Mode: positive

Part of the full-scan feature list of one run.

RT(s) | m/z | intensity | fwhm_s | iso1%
1037 | 639.662 | 3.6e1 | 6 | -
1037 | 718.716 | 3.0e1 | 4 | -
1037 | 570.601 | 2.7e1 | 11 | -
1037 | 545.484 | 2.5e1 | 5 | -
1037 | 489.419 | 1.1e1 | 5 | -
1038 | 631.595 | 4.9e1 | 9 | -
1038 | 535.500 | 3.4e1 | 8 | -
1038 | 545.474 | 2.4e1 | 6 | -
1038 | 486.505 | 1.3e1 | 5 | -
1038 | 631.580 | 4.6e1 | 5 | -
1038 | 637.645 | 3.8e1 | 3 | -
1038 | 601.546 | 3.3e1 | 4 | -
1038 | 429.312 | 2.9e1 | 5 | -
1038 | 503.433 | 1.7e1 | 3 | -
1039 | 548.513 | 4.9e1 | 23 | -
1039 | 706.689 | 4.7e1 | 3 | -
1039 | 528.422 | 2.3e1 | 3 | -
1039 | 544.488 | 2.0e1 | 4 | -
1039 | 493.451 | 1.6e1 | 4 | -
1039 | 149.937 | 1.5e1 | 4 | -
1039 | 601.557 | 4.5e1 | 5 | -
1039 | 512.513 | 3.1e1 | 4 | -
1039 | 102.127 | 3.0e1 | 4 | -
1039 | 555.571 | 2.2e1 | 2 | -
1039 | 621.434 | 1.9e1 | 5 | -
1039 | 750.739 | 1.9e1 | 4 | -
1039 | 466.417 | 1.3e1 | 4 | -
1040 | 623.622 | 5.2e1 | 6 | -
1040 | 643.582 | 4.4e1 | 15 | -
1040 | 561.510 | 4.3e1 | 17 | -
1040 | 684.644 | 3.5e1 | 10 | -
1040 | 691.515 | 3.3e1 | 4 | -
1040 | 709.509 | 3.2e1 | 9 | -
1040 | 265.966 | 2.7e1 | 16 | -
1040 | 410.347 | 1.7e1 | 5 | -
1040 | 124.089 | 1.3e1 | 8 | -
1040 | 305.162 | 9.1e0 | 3 | -
1040 | 553.550 | 4.9e1 | 15 | -
1040 | 627.554 | 4.2e1 | 13 | -
1040 | 520.488 | 3.8e1 | 5 | -
